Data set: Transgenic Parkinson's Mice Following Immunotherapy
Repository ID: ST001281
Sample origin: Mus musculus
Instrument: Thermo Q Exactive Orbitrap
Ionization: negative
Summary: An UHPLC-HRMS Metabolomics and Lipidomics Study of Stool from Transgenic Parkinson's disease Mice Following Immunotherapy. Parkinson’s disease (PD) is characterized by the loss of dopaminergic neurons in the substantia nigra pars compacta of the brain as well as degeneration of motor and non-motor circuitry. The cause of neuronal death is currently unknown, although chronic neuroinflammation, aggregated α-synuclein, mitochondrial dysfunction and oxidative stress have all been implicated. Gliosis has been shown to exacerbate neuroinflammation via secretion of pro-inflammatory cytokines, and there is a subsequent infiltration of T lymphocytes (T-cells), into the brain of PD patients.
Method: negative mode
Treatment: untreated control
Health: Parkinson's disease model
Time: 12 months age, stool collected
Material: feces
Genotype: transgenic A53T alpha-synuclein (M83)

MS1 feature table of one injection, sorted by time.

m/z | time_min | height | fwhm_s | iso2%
248.995 | 11.16 | 2.2e4 | 2 | -
385.012 | 11.17 | 3.1e4 | 8 | -
521.031 | 11.17 | 2.6e4 | 8 | -
249.003 | 11.18 | 3.4e4 | 6 | -
385.019 | 11.18 | 2.4e4 | 8 | -
521.041 | 11.18 | 2.0e4 | 4 | -
356.105 | 11.18 | 1.8e4 | 3 | -
227.015 | 11.18 | 1.5e4 | 4 | -
248.932 | 11.18 | 1.4e4 | 3 | -
376.068 | 11.19 | 2.7e4 | 194 | -
248.985 | 11.20 | 1.7e4 | 7 | -
384.983 | 11.20 | 1.3e4 | 21 | -
1602.695 | 11.21 | 1.5e4 | 145 | -
248.935 | 11.23 | 1.7e4 | 3 | -
799.820 | 11.26 | 1.3e4 | 130 | -
248.985 | 11.29 | 1.3e4 | 4 | -
356.105 | 11.32 | 1.5e4 | 5 | -
780.634 | 11.33 | 6.7e4 | 11 | -
712.646 | 11.33 | 2.2e4 | 10 | -
781.637 | 11.35 | 3.4e4 | 12 | -
1002.771 | 11.36 | 1.2e4 | 17 | -
249.001 | 11.38 | 2.9e4 | 10 | -
385.012 | 11.38 | 2.2e4 | 8 | -
521.031 | 11.38 | 1.8e4 | 12 | -
227.013 | 11.38 | 1.2e4 | 10 | -
248.935 | 11.39 | 1.4e4 | 12 | -
248.919 | 11.41 | 2.8e4 | 9 | -
384.858 | 11.41 | 2.0e4 | 2 | -
314.083 | 11.42 | 2.8e4 | 302 | -
710.824 | 11.42 | 1.2e4 | 15 | -
1252.728 | 11.43 | 1.4e4 | 124 | -
1013.811 | 11.43 | 1.3e4 | 33 | -
248.926 | 11.45 | 2.5e4 | 19 | -
248.992 | 11.45 | 2.0e4 | 4 | -
384.866 | 11.45 | 1.6e4 | 7 | -
384.997 | 11.45 | 1.4e4 | 6 | -
521.007 | 11.45 | 1.3e4 | 8 | -
520.800 | 11.45 | 1.9e4 | 23 | -
520.877 | 11.47 | 3.4e4 | 27 | -
356.105 | 11.47 | 1.7e4 | 5 | -
249.012 | 11.47 | 1.4e4 | 7 | -
384.852 | 11.47 | 1.4e4 | 10 | -
919.728 | 11.50 | 2.1e4 | 12 | -
248.930 | 11.51 | 1.9e4 | 7 | -
918.725 | 11.52 | 3.5e4 | 12 | -
390.892 | 11.52 | 1.5e4 | 271 | -
249.016 | 11.56 | 1.3e4 | 5 | -
848.814 | 11.56 | 1.5e4 | 213 | -
810.645 | 11.57 | 2.3e4 | 12 | -
520.788 | 11.57 | 1.8e4 | 4 | -
521.022 | 11.57 | 1.6e4 | 3 | -
227.012 | 11.58 | 1.4e4 | 2 | -
248.924 | 11.59 | 2.6e4 | 9 | -
248.985 | 11.59 | 1.7e4 | 14 | -
384.983 | 11.59 | 1.3e4 | 6 | -
384.878 | 11.60 | 1.6e4 | 2 | -
356.105 | 11.61 | 1.8e4 | 4 | -
248.916 | 11.62 | 3.1e4 | 6 | -
248.935 | 11.62 | 1.4e4 | 7 | -
249.004 | 11.63 | 2.2e4 | 4 | -
248.974 | 11.64 | 5.9e4 | 21 | -
249.000 | 11.64 | 3.4e4 | 9 | -
385.013 | 11.64 | 2.5e4 | 13 | -
521.033 | 11.64 | 2.0e4 | 14 | -
384.865 | 11.64 | 1.9e4 | 9 | -
520.877 | 11.64 | 2.8e4 | 6 | -
384.999 | 11.67 | 1.8e4 | 3 | -
521.010 | 11.67 | 1.6e4 | 3 | -
248.994 | 11.68 | 2.8e4 | 6 | -
384.915 | 11.69 | 4.2e4 | 6 | -
226.945 | 11.69 | 1.6e4 | 12 | -
890.800 | 11.69 | 1.2e4 | 58 | -
227.014 | 11.71 | 1.5e4 | 20 | -
384.850 | 11.72 | 1.9e4 | 7 | -
248.932 | 11.77 | 1.9e4 | 9 | -
384.878 | 11.77 | 1.3e4 | 2 | -
248.920 | 11.77 | 4.0e4 | 11 | -
384.857 | 11.77 | 2.8e4 | 7 | -
248.985 | 11.78 | 1.6e4 | 6 | -
248.974 | 11.79 | 6.2e4 | 17 | -
521.044 | 11.82 | 1.3e4 | 7 | -
384.915 | 11.83 | 3.7e4 | 9 | -
792.800 | 11.83 | 2.2e4 | 30 | -
384.895 | 11.84 | 1.3e4 | 18 | -
249.000 | 11.85 | 3.5e4 | 6 | -
248.931 | 11.85 | 2.1e4 | 4 | -
384.998 | 11.85 | 1.8e4 | 4 | -
248.907 | 11.85 | 1.3e4 | 6 | -
384.872 | 11.88 | 1.5e4 | 5 | -
248.916 | 11.88 | 2.9e4 | 1 | -
385.012 | 11.88 | 2.5e4 | 6 | -
249.002 | 11.93 | 3.9e4 | 10 | -
248.995 | 11.93 | 2.0e4 | 3 | -
227.015 | 11.93 | 1.8e4 | 15 | -
1210.745 | 11.94 | 1.3e4 | 90 | -
248.916 | 11.94 | 2.8e4 | 3 | -
249.004 | 11.96 | 3.0e4 | 3 | -
384.858 | 11.97 | 2.2e4 | 7 | -
520.877 | 11.98 | 2.6e4 | 21 | -
794.649 | 11.98 | 2.5e4 | 12 | -
